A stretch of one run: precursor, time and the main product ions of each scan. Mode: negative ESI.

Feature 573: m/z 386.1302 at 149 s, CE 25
202.079 [100], 165.040 [47], 202.101 [10], 202.887 [5], 202.108 [5], 179.056 [4], 202.114 [4], 166.044 [3], 113.024 [3], 89.024 [3]

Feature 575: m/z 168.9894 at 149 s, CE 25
168.989 [100], 58.104 [6], 84.864 [5], 88.254 [5], 74.714 [5], 60.094 [5], 69.119 [5], 109.036 [4], 126.745 [4], 59.439 [4]

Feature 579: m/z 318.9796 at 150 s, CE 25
202.079 [100], 168.989 [36], 318.980 [24], 118.992 [13], 202.101 [10], 202.108 [6], 202.887 [5], 202.114 [4], 96.960 [1], 96.969 [1]

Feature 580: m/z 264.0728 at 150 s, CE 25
202.079 [100], 202.101 [10], 202.050 [8], 202.044 [4], 103.003 [3], 144.030 [3], 163.025 [2], 202.119 [2], 202.114 [2], 150.926 [2]

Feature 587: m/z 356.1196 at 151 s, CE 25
202.079 [100], 135.030 [19], 202.101 [10], 202.107 [4], 202.114 [4], 202.887 [3], 113.024 [2], 150.939 [1], 202.162 [1], 231.004 [1]

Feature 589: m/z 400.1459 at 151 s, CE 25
202.079 [100], 179.056 [24], 202.101 [11], 202.050 [7], 101.024 [5], 202.114 [3], 180.059 [2], 202.889 [2], 201.071 [1], 161.045 [1]

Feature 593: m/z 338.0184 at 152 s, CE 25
202.079 [100], 202.101 [11], 116.928 [10], 202.050 [9], 202.114 [4], 150.940 [1], 150.934 [1], 118.050 [1]

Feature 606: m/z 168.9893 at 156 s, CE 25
168.989 [100], 156.863 [6], 89.916 [5], 72.095 [5]

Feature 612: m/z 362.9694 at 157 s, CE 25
202.079 [100], 168.989 [11], 202.101 [10], 318.980 [9], 202.108 [4], 118.992 [3], 243.099 [3], 202.889 [1], 135.992 [1], 281.203 [1]

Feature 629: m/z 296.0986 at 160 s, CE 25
202.079 [100], 75.008 [28], 202.101 [8], 202.050 [7], 202.108 [5], 116.071 [5], 101.024 [3], 202.039 [3], 202.043 [2], 202.889 [2]

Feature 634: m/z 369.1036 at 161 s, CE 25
202.079 [100], 202.101 [10], 149.045 [5], 202.107 [4], 323.099 [4], 101.024 [3], 202.888 [3], 369.103 [2], 201.071 [2], 143.035 [2]

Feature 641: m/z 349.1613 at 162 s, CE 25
202.079 [100], 187.109 [11], 202.101 [9], 202.050 [8], 259.130 [7], 202.114 [4], 202.108 [3], 171.947 [2], 150.939 [2], 201.071 [1]

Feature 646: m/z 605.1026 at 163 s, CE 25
202.079 [100], 116.928 [40], 202.101 [10], 202.050 [8], 202.107 [4], 202.887 [4], 202.114 [3], 117.929 [2]

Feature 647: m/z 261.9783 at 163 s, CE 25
202.079 [100], 202.101 [10], 202.050 [8], 171.946 [8], 202.888 [5], 202.114 [4], 202.107 [4], 202.038 [3], 172.006 [3], 143.951 [3]

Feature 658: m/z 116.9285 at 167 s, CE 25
116.928 [100], 99.925 [56], 73.029 [5], 71.050 [1]

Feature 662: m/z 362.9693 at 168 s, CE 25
202.079 [100], 168.989 [11], 202.101 [10], 318.980 [10], 202.050 [8], 202.887 [4], 202.107 [4], 118.992 [3], 202.038 [3], 202.114 [2]

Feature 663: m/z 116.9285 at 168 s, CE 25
116.928 [100], 99.925 [51], 100.926 [10], 73.029 [7], 74.024 [2], 71.050 [1], 99.009 [1], 103.956 [1], 92.884 [1], 58.934 [1]

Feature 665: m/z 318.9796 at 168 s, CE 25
202.079 [100], 168.989 [34], 318.980 [21], 118.992 [15], 202.101 [9], 202.107 [5], 202.887 [1], 252.111 [1], 201.957 [1], 212.972 [1]

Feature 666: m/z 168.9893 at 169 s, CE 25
168.989 [100], 155.115 [5], 157.028 [4], 90.950 [4], 70.931 [4]

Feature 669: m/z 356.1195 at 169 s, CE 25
202.079 [100], 135.030 [14], 202.101 [10], 202.050 [8], 202.107 [5], 165.040 [4], 202.045 [3], 113.024 [3], 202.114 [2], 202.886 [2]

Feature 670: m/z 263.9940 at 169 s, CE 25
202.079 [100], 202.101 [9], 220.004 [3], 100.933 [3], 202.114 [3], 263.994 [3], 173.963 [3], 101.941 [2], 141.936 [2], 201.071 [2]

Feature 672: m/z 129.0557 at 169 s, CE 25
129.056 [100], 67.153 [30], 63.587 [27], 53.194 [25], 58.741 [25], 90.809 [25], 81.833 [24], 84.356 [24], 61.254 [23]

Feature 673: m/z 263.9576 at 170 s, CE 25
202.079 [100], 202.101 [10], 202.050 [9], 220.004 [5], 202.887 [4], 173.962 [4], 202.114 [3], 141.936 [3], 89.941 [3], 115.957 [2]

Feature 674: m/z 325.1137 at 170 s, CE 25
202.079 [100], 202.101 [10], 202.050 [7], 105.019 [6], 202.107 [4], 202.119 [2], 202.114 [2], 150.942 [2], 89.024 [2], 101.024 [2]

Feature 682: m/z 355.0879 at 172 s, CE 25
202.079 [100], 202.101 [11], 202.050 [9], 355.088 [7], 193.035 [7], 202.114 [4], 202.889 [3], 295.068 [2], 135.030 [2], 235.046 [2]

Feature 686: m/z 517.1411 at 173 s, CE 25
202.079 [100], 202.101 [10], 202.050 [8], 517.142 [7], 202.044 [6], 202.107 [4], 193.035 [2], 202.120 [2], 355.090 [2], 457.120 [1]

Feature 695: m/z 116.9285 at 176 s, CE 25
116.928 [100], 99.925 [50], 73.029 [5], 71.050 [1]

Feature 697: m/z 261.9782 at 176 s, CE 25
202.079 [100], 171.946 [11], 202.101 [10], 143.951 [5], 202.108 [5], 187.941 [5], 141.936 [3], 202.888 [3], 261.979 [2], 172.006 [2]

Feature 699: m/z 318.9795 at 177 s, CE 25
202.079 [100], 168.989 [31], 318.980 [22], 118.992 [11], 202.101 [10], 202.050 [8], 202.107 [4], 202.114 [3], 202.201 [1], 284.899 [1]

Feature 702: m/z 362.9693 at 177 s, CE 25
202.079 [100], 202.101 [10], 168.989 [9], 318.980 [8], 202.050 [8], 202.108 [4], 118.992 [4], 202.113 [3], 202.039 [3], 202.043 [3]

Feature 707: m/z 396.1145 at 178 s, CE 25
202.079 [100], 202.101 [9], 202.050 [5], 202.108 [4], 193.035 [4], 202.889 [3], 113.024 [3], 131.035 [3], 175.025 [3], 202.114 [2]

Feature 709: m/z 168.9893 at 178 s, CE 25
168.989 [100], 130.805 [4]

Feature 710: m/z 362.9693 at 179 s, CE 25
202.079 [100], 202.101 [10], 168.989 [8], 318.980 [7], 202.050 [6], 202.107 [5], 202.044 [4], 202.115 [2], 150.938 [2], 201.072 [2]

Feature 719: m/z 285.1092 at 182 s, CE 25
202.079 [100], 202.101 [10], 202.050 [9], 202.044 [4], 285.110 [3], 202.888 [3], 71.013 [2], 100.040 [1], 213.088 [1], 124.007 [1]

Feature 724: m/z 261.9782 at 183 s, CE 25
202.079 [100], 202.101 [10], 171.947 [7], 143.951 [3], 202.114 [3], 141.936 [3], 187.941 [2], 202.887 [2], 157.818 [1], 166.988 [1]

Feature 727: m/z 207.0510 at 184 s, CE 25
202.079 [100], 87.008 [11], 202.101 [11], 202.107 [5], 202.887 [3], 150.940 [2], 201.979 [2], 176.923 [2], 101.941 [1], 187.882 [1]

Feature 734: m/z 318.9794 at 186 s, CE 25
202.079 [100], 168.989 [33], 318.980 [24], 202.096 [13], 118.992 [13], 202.101 [10], 202.107 [5], 202.050 [5], 202.888 [3], 202.114 [2]

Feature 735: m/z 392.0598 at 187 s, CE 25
202.079 [100], 202.101 [10], 202.050 [8], 87.008 [4], 202.107 [4], 202.045 [3], 202.886 [3], 150.939 [2], 308.099 [2], 201.071 [1]

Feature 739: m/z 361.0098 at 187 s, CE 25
202.079 [100], 199.941 [12], 202.101 [11], 202.044 [6], 202.050 [6], 202.107 [5], 240.968 [3], 202.889 [2], 202.120 [2], 201.071 [1]

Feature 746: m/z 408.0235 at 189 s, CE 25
202.079 [100], 202.101 [9], 199.942 [9], 361.011 [7], 202.044 [6], 202.108 [5], 328.013 [4], 241.976 [3], 200.949 [3], 186.933 [3]

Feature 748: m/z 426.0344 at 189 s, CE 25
202.079 [100], 116.928 [29], 202.101 [11], 202.050 [7], 328.013 [7], 202.107 [4], 202.043 [4], 117.928 [3], 202.039 [2], 87.008 [2]

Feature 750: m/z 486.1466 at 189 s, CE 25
202.079 [100], 202.101 [9], 308.099 [9], 87.008 [8], 202.888 [5], 202.107 [5], 202.114 [4], 170.046 [3], 113.024 [3], 150.937 [2]

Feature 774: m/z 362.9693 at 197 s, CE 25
202.079 [100], 318.980 [12], 202.101 [11], 168.989 [10], 202.050 [8], 202.114 [3], 118.992 [3], 202.886 [2], 201.071 [1]

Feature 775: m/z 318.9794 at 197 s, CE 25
202.079 [100], 168.989 [28], 318.980 [23], 202.101 [11], 118.992 [11], 202.050 [8], 202.114 [3], 202.043 [2], 202.889 [1]

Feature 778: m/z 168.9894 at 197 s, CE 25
168.989 [100], 111.865 [5], 70.989 [5], 140.958 [5], 94.100 [5]

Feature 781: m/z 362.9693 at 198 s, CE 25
202.079 [100], 202.101 [11], 168.989 [10], 318.980 [6], 202.107 [5], 202.044 [4], 118.992 [3], 202.119 [1], 202.114 [1], 201.957 [1]

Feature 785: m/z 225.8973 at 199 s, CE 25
202.079 [100], 135.902 [14], 202.050 [9], 202.101 [9], 91.912 [8], 202.114 [2], 136.910 [2], 154.020 [2], 182.049 [1], 59.951 [1]

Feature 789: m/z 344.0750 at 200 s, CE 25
202.079 [100], 202.101 [9], 202.108 [6], 202.044 [5], 87.008 [3], 202.888 [2], 202.119 [2], 202.114 [1], 202.126 [1], 206.792 [1]

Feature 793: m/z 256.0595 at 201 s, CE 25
202.079 [100], 202.050 [9], 202.101 [9], 202.888 [5], 202.108 [3], 202.114 [2], 219.846 [2], 202.119 [1], 150.938 [1], 232.939 [1]

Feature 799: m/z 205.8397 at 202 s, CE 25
202.079 [100], 125.873 [32], 202.101 [9], 160.842 [7], 202.050 [7], 161.850 [5], 202.888 [4], 202.107 [4], 202.120 [2], 123.878 [2]

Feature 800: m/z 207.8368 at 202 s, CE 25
202.079 [100], 127.870 [28], 125.873 [15], 202.101 [11], 162.839 [8], 202.108 [6], 163.847 [5], 202.886 [3], 150.942 [2], 150.934 [2]

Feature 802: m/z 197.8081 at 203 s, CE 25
162.839 [100], 197.808 [53], 160.842 [36], 161.842 [1], 115.032 [1]

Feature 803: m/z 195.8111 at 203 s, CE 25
160.842 [100], 195.811 [46], 130.992 [2], 173.833 [1]

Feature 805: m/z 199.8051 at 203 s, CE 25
162.839 [100], 164.836 [96], 199.805 [76], 80.965 [5], 61.930 [3], 125.873 [3], 114.933 [3], 127.002 [3], 58.963 [3]

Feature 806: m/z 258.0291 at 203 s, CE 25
202.079 [100], 96.960 [71], 137.986 [54], 258.029 [30], 202.101 [13], 79.957 [12], 80.965 [9], 198.992 [8], 202.107 [6], 138.970 [5]

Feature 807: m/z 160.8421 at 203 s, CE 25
160.842 [100], 150.935 [16], 150.952 [11], 150.928 [9], 56.903 [9]

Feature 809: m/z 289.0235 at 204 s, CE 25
202.079 [100], 289.024 [15], 202.101 [11], 96.960 [7], 202.108 [5], 202.043 [5], 202.887 [4], 198.992 [3], 164.959 [1], 148.081 [1]

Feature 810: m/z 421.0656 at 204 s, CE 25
202.079 [100], 202.096 [13], 202.101 [12], 202.107 [6], 202.050 [3], 202.890 [3], 202.115 [2], 202.119 [2], 150.939 [1], 201.963 [1]

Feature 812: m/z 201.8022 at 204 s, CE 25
96.960 [100], 164.836 [41], 201.802 [29], 166.833 [11]

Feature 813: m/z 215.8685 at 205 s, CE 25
202.079 [100], 125.873 [20], 202.101 [9], 202.107 [5], 202.044 [4], 150.940 [2], 126.881 [2], 201.071 [1], 172.963 [1], 150.934 [1]

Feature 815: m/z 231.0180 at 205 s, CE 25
202.079 [100], 231.018 [47], 96.960 [34], 202.101 [11], 202.107 [5], 202.119 [2], 151.061 [2], 214.762 [1]

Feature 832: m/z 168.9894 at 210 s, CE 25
168.989 [100], 82.937 [6], 103.590 [6], 62.760 [5], 100.036 [5], 58.759 [5], 59.541 [5], 70.754 [5]

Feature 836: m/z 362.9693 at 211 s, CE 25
202.079 [100], 318.980 [11], 168.989 [11], 202.101 [10], 202.888 [5], 202.107 [4], 118.992 [4], 202.120 [2], 292.152 [1]

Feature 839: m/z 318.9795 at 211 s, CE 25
202.079 [100], 168.989 [33], 318.980 [29], 118.992 [14], 202.096 [13], 202.101 [10], 202.108 [6], 202.887 [4], 202.120 [3], 202.032 [3]

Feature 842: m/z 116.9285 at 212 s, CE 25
116.928 [100], 99.925 [48], 73.029 [6], 71.050 [1], 99.008 [1]

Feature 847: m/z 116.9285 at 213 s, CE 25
116.928 [100], 99.925 [54], 100.926 [10], 73.029 [8], 59.013 [1], 66.884 [1], 74.901 [1]

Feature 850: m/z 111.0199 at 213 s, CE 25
111.020 [100], 78.959 [8], 93.865 [6], 84.503 [5], 63.104 [5], 91.751 [5], 82.430 [5], 75.322 [5]

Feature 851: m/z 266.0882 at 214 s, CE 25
202.079 [100], 202.101 [10], 202.108 [5], 59.013 [3], 101.024 [3], 201.071 [2], 202.890 [2], 150.934 [1], 100.040 [1], 119.035 [1]

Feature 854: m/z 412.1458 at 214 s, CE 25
202.079 [100], 202.101 [11], 202.050 [7], 202.108 [5], 202.887 [3], 101.024 [3], 202.126 [2], 163.061 [1]

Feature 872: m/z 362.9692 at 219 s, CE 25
202.079 [100], 168.989 [12], 318.980 [11], 202.101 [10], 202.050 [8], 118.992 [4], 202.114 [4], 202.107 [3], 202.887 [3], 201.071 [2]

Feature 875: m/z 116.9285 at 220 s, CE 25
116.928 [100], 99.925 [51], 73.029 [8], 71.050 [2], 99.008 [1]

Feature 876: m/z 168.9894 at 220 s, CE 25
168.989 [100], 51.720 [5], 81.393 [5]

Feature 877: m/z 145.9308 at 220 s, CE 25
102.056 [100], 83.050 [55], 103.051 [54], 74.024 [41], 128.035 [39], 69.071 [35], 55.052 [33], 107.143 [31], 100.933 [30], 58.029 [29]

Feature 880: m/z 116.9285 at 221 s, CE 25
116.928 [100], 99.925 [52], 73.029 [11], 100.926 [10], 99.009 [2], 71.050 [1], 90.103 [1]

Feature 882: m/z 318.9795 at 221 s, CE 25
202.079 [100], 168.989 [32], 318.980 [23], 118.992 [11], 202.101 [10], 202.050 [7], 202.889 [4], 202.044 [4], 202.120 [2], 98.073 [1]

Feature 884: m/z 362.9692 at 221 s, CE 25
202.079 [100], 202.101 [11], 168.989 [9], 318.980 [8], 202.050 [7], 202.107 [4], 118.992 [2], 202.120 [2], 150.944 [2], 150.937 [1]

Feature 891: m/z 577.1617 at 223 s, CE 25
202.079 [100], 88.988 [20], 202.101 [9], 202.107 [4], 202.044 [4], 202.126 [2], 201.071 [2], 202.114 [1]

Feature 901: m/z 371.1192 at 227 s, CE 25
202.079 [100], 202.101 [10], 202.050 [6], 202.107 [5], 202.888 [4], 202.114 [2], 202.119 [1], 150.940 [1], 150.933 [1]

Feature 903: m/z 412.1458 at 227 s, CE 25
202.079 [100], 202.101 [12], 202.050 [8], 101.024 [7], 202.044 [6], 163.061 [5], 89.024 [4], 202.889 [4], 202.107 [4], 71.013 [3]

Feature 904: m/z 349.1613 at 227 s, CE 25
202.079 [100], 202.101 [10], 202.050 [9], 259.130 [7], 187.109 [6], 202.886 [4], 202.032 [3], 202.114 [2], 87.008 [2], 88.040 [2]

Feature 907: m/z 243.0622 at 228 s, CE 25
202.079 [100], 153.030 [12], 202.101 [10], 202.107 [5], 202.889 [4], 243.063 [3], 202.120 [2], 96.960 [2], 114.056 [1], 201.071 [1]

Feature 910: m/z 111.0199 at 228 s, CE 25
111.020 [100], 55.015 [1], 60.929 [1]

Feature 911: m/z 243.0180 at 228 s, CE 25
202.079 [100], 243.018 [16], 153.030 [11], 202.101 [9], 202.108 [6], 96.960 [3], 183.041 [3], 114.056 [3], 150.938 [3], 201.071 [2]

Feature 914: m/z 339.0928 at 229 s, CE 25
202.079 [100], 202.101 [10], 202.044 [6], 202.108 [5], 193.035 [5], 202.887 [3], 339.093 [3], 113.024 [2], 202.120 [2], 321.081 [1]

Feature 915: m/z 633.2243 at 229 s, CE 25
202.079 [100], 202.101 [9], 202.050 [8], 351.130 [5], 202.114 [3], 150.935 [1], 127.040 [1], 202.890 [1]

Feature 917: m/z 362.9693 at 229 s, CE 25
202.079 [100], 318.980 [12], 168.989 [11], 202.101 [10], 202.050 [8], 118.992 [4], 202.888 [4], 202.114 [3], 201.956 [1], 280.997 [1]

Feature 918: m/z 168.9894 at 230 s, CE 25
168.989 [100], 150.939 [8], 150.933 [6], 120.865 [4], 129.143 [4]

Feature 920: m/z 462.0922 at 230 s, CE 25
202.079 [100], 202.101 [10], 202.050 [9], 202.115 [3], 259.013 [3], 202.107 [3], 202.889 [2], 96.960 [2]

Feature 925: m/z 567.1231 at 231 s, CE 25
202.079 [100], 202.101 [11], 202.050 [6], 202.044 [6], 202.107 [5], 202.888 [2], 201.072 [1]

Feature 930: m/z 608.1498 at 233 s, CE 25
202.079 [100], 608.149 [37], 202.050 [9], 202.101 [9], 202.114 [4], 202.887 [3], 201.071 [1], 96.960 [1]

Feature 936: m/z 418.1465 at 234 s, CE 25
202.079 [100], 202.101 [11], 202.050 [9], 328.115 [4], 202.107 [4], 256.094 [3], 418.147 [3], 202.038 [3], 202.114 [2], 202.888 [2]

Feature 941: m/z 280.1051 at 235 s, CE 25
202.079 [100], 202.101 [9], 202.050 [7], 234.098 [5], 202.107 [4], 202.038 [3], 202.887 [3], 100.040 [3], 202.113 [3], 79.003 [1]

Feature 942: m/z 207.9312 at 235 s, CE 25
202.079 [100], 202.101 [10], 202.043 [5], 202.108 [5], 101.941 [4], 145.931 [3], 117.935 [2], 150.938 [2], 71.923 [1], 194.055 [1]

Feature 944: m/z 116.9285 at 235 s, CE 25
116.928 [100], 99.925 [54], 73.029 [9], 100.926 [9], 71.050 [2], 99.009 [1], 52.982 [1], 54.969 [1]

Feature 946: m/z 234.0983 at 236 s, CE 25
202.079 [100], 202.101 [10], 202.050 [7], 100.040 [5], 202.107 [4], 202.888 [3], 202.114 [2], 150.940 [2], 99.945 [2], 201.070 [2]

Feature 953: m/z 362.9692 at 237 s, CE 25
202.079 [100], 202.101 [10], 168.989 [8], 202.050 [7], 202.044 [5], 318.980 [5], 202.107 [4], 202.889 [3], 118.992 [3], 202.120 [2]

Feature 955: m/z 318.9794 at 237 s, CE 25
202.079 [100], 168.989 [32], 318.980 [21], 118.992 [12], 202.101 [10], 202.107 [6], 202.887 [4], 202.120 [2], 201.071 [2], 202.114 [2]

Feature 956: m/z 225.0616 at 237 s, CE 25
202.079 [100], 202.101 [10], 202.050 [8], 202.888 [5], 202.044 [4], 202.107 [4], 201.070 [2], 92.979 [1], 184.151 [1]

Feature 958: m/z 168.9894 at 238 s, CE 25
168.989 [100], 58.415 [5], 98.774 [4], 142.258 [4], 61.207 [4], 165.222 [4], 89.283 [4], 138.067 [4], 51.410 [4], 138.675 [4]

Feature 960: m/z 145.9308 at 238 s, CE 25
102.056 [100], 83.050 [90], 100.934 [81], 101.060 [72], 99.926 [67], 87.008 [55], 127.003 [54], 85.896 [51], 102.993 [50], 117.847 [50]

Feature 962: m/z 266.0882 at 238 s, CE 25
202.079 [100], 202.101 [11], 202.050 [6], 202.108 [4], 202.886 [2], 202.113 [2], 59.013 [2], 101.024 [2], 201.071 [2], 79.940 [1]

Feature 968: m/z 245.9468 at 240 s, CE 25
202.079 [100], 202.101 [11], 202.050 [10], 201.957 [4], 157.967 [4], 155.951 [4], 202.115 [2], 150.941 [2], 150.956 [2], 202.887 [1]

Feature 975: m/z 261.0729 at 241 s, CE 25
202.079 [100], 202.101 [10], 202.043 [7], 202.107 [5], 202.889 [3], 261.073 [2], 173.871 [2], 99.926 [2], 115.051 [2], 129.827 [1]

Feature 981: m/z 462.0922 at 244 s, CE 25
202.079 [100], 462.093 [47], 202.101 [11], 259.013 [7], 202.108 [5], 96.960 [4], 202.113 [3], 202.888 [2], 201.071 [2]

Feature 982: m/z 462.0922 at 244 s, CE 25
202.079 [100], 462.092 [27], 202.101 [10], 202.108 [5], 259.013 [4], 202.043 [3], 202.886 [3], 96.960 [3], 202.113 [3], 202.038 [2]

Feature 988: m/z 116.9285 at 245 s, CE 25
116.928 [100], 99.925 [48], 73.029 [6], 71.050 [1], 99.008 [1], 59.013 [1], 96.932 [1]

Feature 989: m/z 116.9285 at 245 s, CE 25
116.928 [100], 99.925 [50], 100.926 [10], 73.029 [8], 71.050 [2], 99.008 [1], 74.025 [1]

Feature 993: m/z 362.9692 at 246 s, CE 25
202.079 [100], 168.989 [11], 318.980 [10], 202.101 [10], 202.050 [6], 202.108 [4], 202.113 [3], 118.992 [3], 202.889 [3], 202.038 [3]

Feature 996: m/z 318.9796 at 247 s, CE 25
202.079 [100], 168.989 [31], 318.980 [21], 202.101 [11], 118.992 [11], 202.050 [7], 202.043 [4], 202.886 [3], 202.038 [2], 202.114 [2]

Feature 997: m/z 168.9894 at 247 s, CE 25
168.989 [100], 91.094 [4], 84.052 [4], 92.954 [4]

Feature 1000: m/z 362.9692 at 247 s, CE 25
202.079 [100], 202.101 [11], 202.050 [9], 168.989 [9], 318.980 [6], 202.114 [4], 118.992 [2], 202.126 [2], 201.071 [1], 146.855 [1]

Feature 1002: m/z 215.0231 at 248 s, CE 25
202.079 [100], 215.023 [42], 96.960 [33], 202.101 [11], 202.108 [6], 202.044 [5], 145.098 [2], 202.889 [2], 182.806 [1], 201.071 [1]

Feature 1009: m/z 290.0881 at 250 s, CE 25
202.079 [100], 202.101 [11], 202.044 [4], 290.089 [4], 87.008 [4], 201.071 [2], 202.120 [2], 150.942 [2], 205.166 [1], 170.046 [1]

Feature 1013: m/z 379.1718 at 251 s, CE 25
202.079 [100], 202.101 [10], 202.050 [8], 289.141 [4], 202.107 [4], 202.114 [4], 187.109 [3], 217.119 [3], 379.172 [3], 202.888 [2]

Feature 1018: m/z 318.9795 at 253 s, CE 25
202.079 [100], 168.989 [33], 318.979 [24], 118.992 [12], 202.101 [10], 202.108 [5], 202.887 [3], 201.071 [2], 202.120 [2], 97.925 [1]

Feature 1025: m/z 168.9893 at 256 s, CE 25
168.989 [100], 119.425 [5], 145.226 [5], 101.377 [5], 167.124 [5], 151.477 [4], 109.309 [4], 163.625 [4], 102.342 [4], 54.552 [4]

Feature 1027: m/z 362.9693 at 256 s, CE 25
202.079 [100], 202.101 [10], 168.989 [9], 202.050 [7], 318.980 [7], 202.044 [5], 202.107 [4], 118.992 [2], 202.888 [2], 201.071 [2]

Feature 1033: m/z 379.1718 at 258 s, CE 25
202.079 [100], 202.101 [10], 289.141 [8], 202.044 [6], 202.050 [6], 202.108 [5], 187.109 [4], 217.119 [4], 202.120 [2], 201.071 [1]

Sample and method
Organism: Homo sapiens
Mass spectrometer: Thermo Fisher Scientific Orbitrap Fusion
Clinical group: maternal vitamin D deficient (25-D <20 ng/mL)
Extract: methanol
Material: infant stool
This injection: sample source: Infant Stool MS Ionization; chromatography: Reversed phase; Phenomenex Luna C18 (100 mm x 1 mm, 3-micron, 100 angstrom Pore)
Study: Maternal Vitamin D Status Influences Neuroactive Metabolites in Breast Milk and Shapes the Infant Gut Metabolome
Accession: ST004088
